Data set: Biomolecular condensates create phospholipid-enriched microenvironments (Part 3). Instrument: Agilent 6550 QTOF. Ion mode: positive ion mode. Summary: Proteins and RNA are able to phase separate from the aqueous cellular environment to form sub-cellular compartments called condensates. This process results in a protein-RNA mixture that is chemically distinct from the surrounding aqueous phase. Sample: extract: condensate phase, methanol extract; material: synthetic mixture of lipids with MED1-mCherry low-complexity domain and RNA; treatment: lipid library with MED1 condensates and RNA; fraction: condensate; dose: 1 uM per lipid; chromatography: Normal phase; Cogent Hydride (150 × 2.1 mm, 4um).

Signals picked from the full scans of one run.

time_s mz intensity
1595 181.154 1.2e4
1595 109.060 1.2e4
1595 143.075 1.2e4
1595 275.159 1.1e4
1595 229.082 1.1e4
1595 233.149 1.0e4
1595 281.243 1.0e4
1595 177.052 9.7e3
1596 267.154 4.1e4
1596 285.165 2.8e4
1596 227.155 2.6e4
1596 323.180 2.5e4
1596 205.081 2.5e4
1596 299.157 2.4e4
1596 344.110 2.2e4
1596 187.091 2.0e4
1596 197.076 2.0e4
1596 211.092 1.8e4
1596 171.096 1.7e4
1596 179.066 1.6e4
1596 261.216 1.4e4
1596 247.200 1.3e4
1596 249.140 1.2e4
1596 163.106 1.1e4
1596 133.045 1.1e4
1596 102.086 1.0e4
1596 342.194 9.3e3
1597 155.065 3.5e4
1597 195.097 3.1e4
1597 313.188 2.8e4
1597 333.162 2.3e4
1597 205.154 2.1e4
1597 213.180 2.0e4
1597 201.082 1.5e4
1597 233.110 9.3e3
1597 143.102 9.2e3
1599 163.040 3.5e4
1599 224.130 3.3e4
1599 46.065 2.7e4
1599 299.163 2.6e4
1599 241.218 2.6e4
1599 227.202 2.5e4
1599 342.228 2.5e4
1599 213.186 2.2e4
1599 261.243 1.7e4
1599 371.260 1.5e4
1599 336.239 1.3e4
1599 268.229 1.3e4
1599 211.170 1.3e4
1599 179.107 1.3e4
1599 275.257 1.2e4
1599 313.147 1.1e4
1600 160.055 4.1e4
1600 215.123 4.0e4
1600 249.180 3.9e4
1600 261.103 3.4e4
1600 189.083 2.4e4
1600 195.132 1.8e4
1600 358.218 1.6e4
1600 213.107 1.5e4
1600 193.117 1.4e4
1600 340.209 1.4e4
1600 201.107 1.4e4
1600 254.142 1.2e4
1600 179.138 1.2e4
1600 281.169 1.2e4
1600 279.224 1.1e4
1600 268.222 1.1e4
1600 198.152 1.0e4
1600 210.151 9.8e3
1600 281.205 9.5e3
1601 247.220 1.5e4
1602 215.129 4.1e4
1602 356.244 3.1e4
1602 227.160 3.0e4
1602 247.131 2.2e4
1602 171.139 2.0e4
1602 259.198 1.9e4
1602 123.045 1.8e4
1602 283.266 1.4e4
1602 314.097 1.3e4
1602 179.144 1.1e4
1602 217.159 9.5e3
1603 163.076 2.4e4
1603 249.146 1.3e4
1604 267.195 2.3e4
1604 292.200 1.4e4
1604 122.097 1.0e4
1605 211.133 1.3e4
1605 284.207 1.2e4
1605 159.104 8.7e3
1606 255.233 2.3e4
1606 270.207 2.0e4
1606 282.245 1.5e4
1606 232.156 1.2e4
1607 137.061 3.0e4
1607 282.280 2.6e4
1608 155.071 3.4e4
1608 213.150 2.6e4
1608 255.159 2.5e4
1608 241.146 1.1e4
1608 199.097 1.0e4
1608 250.189 9.3e3
1608 99.081 8.7e3
1608 255.194 8.6e3
1608 215.164 8.5e3
1609 203.141 2.6e4
1609 306.131 2.5e4
1609 219.104 2.1e4
1609 127.076 1.9e4
1609 155.107 1.8e4
1609 179.072 1.8e4
1609 123.081 1.5e4
1609 167.107 1.3e4
1609 253.247 1.1e4
1611 347.184 2.6e4
1611 191.107 2.3e4
1611 247.227 1.5e4
1611 241.180 9.3e3
1611 274.204 8.5e3
1612 265.254 3.4e4
1612 195.103 3.3e4
1612 214.091 1.9e4
1612 258.177 1.6e4
1612 287.237 1.5e4
1612 273.221 1.4e4
1612 185.155 1.4e4
1612 109.065 1.3e4
1612 143.107 1.2e4
1612 229.180 1.1e4
1612 449.291 1.0e4
1612 183.139 8.9e3
1613 266.184 1.3e4
1613 217.122 1.3e4
1614 265.215 1.4e4
1614 181.086 9.1e3
1615 141.092 4.0e4
1615 107.050 3.3e4
1615 344.116 2.2e4
1615 195.139 1.9e4
1615 181.123 1.5e4
1615 227.130 1.4e4
1616 346.011 3.9e4
1616 220.143 2.7e4
1616 201.089 1.6e4
1616 239.199 1.6e4
1616 267.232 1.1e4
1616 327.079 9.6e3
1616 247.170 9.4e3
1616 239.234 9.4e3
1616 268.164 9.3e3
1616 121.051 9.2e3
1617 269.175 4.0e4
1617 275.166 1.3e4
1617 269.209 1.1e4
1617 264.244 1.1e4
1619 211.205 1.1e4
1619 303.270 1.0e4
1620 213.114 1.9e4
1620 358.224 1.5e4
1620 291.230 1.4e4
1620 167.072 9.5e3
1621 249.222 3.9e4
1621 199.170 1.9e4
1621 240.168 1.5e4
1622 187.097 2.2e4
1622 281.250 1.1e4
1624 327.208 3.4e4
1624 328.213 3.2e4
1624 279.269 1.7e4
1624 281.176 1.3e4
1624 250.113 1.2e4
1624 386.255 1.1e4
1624 159.104 9.3e3
1625 249.186 4.0e4
1625 204.115 3.5e4
1625 261.110 3.5e4
1625 285.171 3.0e4
1625 211.099 1.7e4
1625 193.123 1.7e4
1625 261.222 1.5e4
1625 173.090 1.4e4
1625 181.160 1.2e4
1625 137.097 1.1e4
1625 111.081 1.1e4
1625 190.108 9.9e3
1627 175.112 1.8e4
1627 201.113 1.7e4
1627 270.176 1.2e4
1627 191.144 1.0e4
1628 197.119 1.1e4
1628 270.144 1.0e4
1630 291.267 2.5e4
1630 253.216 1.4e4
1630 170.090 9.7e3
1631 153.092 1.9e4
1631 242.176 1.5e4
1631 261.186 1.0e4
1631 339.223 1.0e4
1631 97.065 9.5e3
1632 207.175 1.9e4
1632 177.128 1.4e4
1633 109.102 1.8e4
1633 210.122 1.8e4
1633 143.081 1.3e4
1633 229.089 1.2e4
1634 245.190 1.3e4
1634 215.164 9.8e3
1634 210.157 9.2e3
1635 259.201 1.7e4
1635 233.116 1.0e4
1635 217.160 1.0e4
1636 223.098 1.0e4
1637 205.087 2.3e4
1637 95.086 2.1e4
1637 279.230 1.2e4
1639 323.136 3.3e4
1639 251.129 1.2e4
1639 269.209 1.1e4
1639 207.139 9.9e3
1642 369.234 4.2e4
1642 174.072 4.2e4
1642 177.083 3.8e4
1642 215.123 3.7e4
1642 283.198 3.1e4
1642 316.079 2.8e4
1642 227.155 2.7e4
1642 227.196 2.6e4
1642 306.125 2.4e4
1642 356.239 2.2e4
1642 347.178 2.1e4
1642 199.164 1.8e4
1642 155.101 1.7e4
1642 270.201 1.6e4
1642 282.239 1.4e4
1642 247.088 1.4e4
1642 314.091 1.3e4
1642 198.152 1.2e4
1642 143.075 1.2e4
1642 270.170 1.1e4
1642 275.251 1.1e4
1642 386.250 1.0e4
1643 183.102 2.3e4
1643 236.098 1.9e4
1643 253.178 1.4e4
1643 228.233 1.2e4
1643 102.092 1.2e4
1645 149.055 4.3e4
1645 269.169 3.8e4
1645 296.211 3.4e4
1645 155.066 3.1e4
1645 107.044 3.1e4
1645 335.228 3.1e4
1645 265.248 3.1e4
1645 219.169 3.0e4
1645 285.165 2.7e4
1645 203.136 2.6e4
1645 138.087 2.4e4
1645 213.144 2.3e4
1645 205.154 2.2e4
1645 205.081 2.2e4
1645 132.061 2.2e4
1645 342.222 2.2e4
1645 183.097 2.1e4
1645 95.081 2.0e4
1645 153.086 1.9e4
1645 46.061 1.9e4
1645 213.180 1.9e4
1645 303.195 1.9e4
1645 171.134 1.8e4
1645 207.169 1.8e4
1645 247.125 1.8e4
1645 171.097 1.6e4
1645 123.039 1.6e4
1645 287.231 1.5e4
1645 279.263 1.4e4
1645 253.210 1.4e4
1645 181.117 1.3e4
1645 283.262 1.3e4
1645 292.194 1.3e4
1645 249.141 1.3e4
1645 261.216 1.3e4
1645 265.209 1.3e4
1645 211.164 1.3e4
1645 201.107 1.2e4
1645 281.170 1.2e4
1645 179.102 1.2e4
1645 279.225 1.2e4
1645 273.216 1.2e4
1645 229.174 1.2e4
1645 177.122 1.2e4
1645 275.160 1.1e4
1645 111.076 1.1e4
1645 99.040 1.0e4
1646 253.247 9.0e3
1647 267.119 4.2e4
1647 249.180 3.7e4
1647 346.005 3.6e4
1647 261.104 3.4e4
1647 224.124 3.1e4
1647 181.045 2.2e4
1647 214.085 1.7e4
1647 259.192 1.6e4
1647 201.083 1.3e4
1647 167.102 1.3e4
1647 109.060 1.2e4
1647 121.046 1.1e4
1650 205.160 2.4e4
1652 132.067 2.0e4
1652 171.103 1.8e4
1652 229.180 1.0e4
1652 281.250 1.0e4
1652 233.155 9.8e3
1652 191.144 9.8e3
1652 215.164 9.7e3
1652 190.108 9.4e3
1652 339.226 9.0e3
1653 197.082 2.1e4
1654 174.077 4.2e4
1654 189.089 2.8e4
1654 143.107 9.9e3
1655 187.073 2.2e4
1655 223.126 1.6e4
1655 256.192 1.3e4
1655 163.112 1.3e4
1657 254.148 1.3e4
1657 121.064 1.1e4
1658 198.158 1.2e4
1659 181.051 2.4e4
1659 211.206 9.4e3
1659 133.051 9.2e3
1660 177.089 4.1e4
1660 341.198 2.4e4
1660 269.248 2.0e4
1660 310.126 1.9e4
1660 247.095 1.4e4
1660 195.175 1.3e4
1660 275.238 1.3e4
1660 267.231 1.1e4
1660 111.081 1.1e4
1660 197.119 1.0e4
1662 247.206 1.4e4
1662 99.045 1.2e4
1662 247.170 9.0e3
1663 224.122 3.0e4
1663 191.099 2.2e4
1663 331.095 1.9e4
1663 345.064 1.9e4
1663 201.082 1.4e4
1663 143.075 1.3e4
1663 199.090 9.3e3
1665 238.219 4.0e4
1665 137.054 2.6e4
1665 356.238 2.1e4
1665 213.142 2.1e4
1665 341.192 2.1e4
1665 247.124 1.9e4
1665 46.060 1.9e4
1665 193.116 1.5e4
1665 247.199 1.5e4
1665 175.105 1.4e4
1665 279.262 1.4e4
1665 253.171 1.3e4
1665 211.163 1.2e4
1665 179.137 1.2e4
1665 245.183 1.1e4
1665 232.149 9.8e3
1665 215.157 9.0e3
1666 267.153 4.1e4
1666 383.249 4.0e4
1666 249.215 3.5e4
1666 327.201 3.1e4
1666 370.252 3.0e4
1666 335.227 2.6e4
1666 181.044 2.2e4
1666 306.124 2.2e4
1666 347.177 2.0e4
1666 197.075 2.0e4
1666 255.226 2.0e4
1666 95.080 1.9e4
1666 310.119 1.8e4
1666 195.132 1.7e4
1666 280.157 1.5e4
1666 273.214 1.3e4
1666 358.218 1.3e4
1666 233.184 1.3e4
1666 167.100 1.2e4
1666 229.082 1.0e4
1666 279.224 1.0e4
1666 270.137 9.4e3
1666 449.285 9.0e3
1667 219.167 3.3e4
1667 195.095 3.1e4
1667 189.081 2.5e4
1667 187.066 2.2e4
1667 210.187 2.1e4
1667 153.085 1.9e4
1667 199.163 1.7e4
1667 269.241 1.7e4
1667 214.084 1.7e4
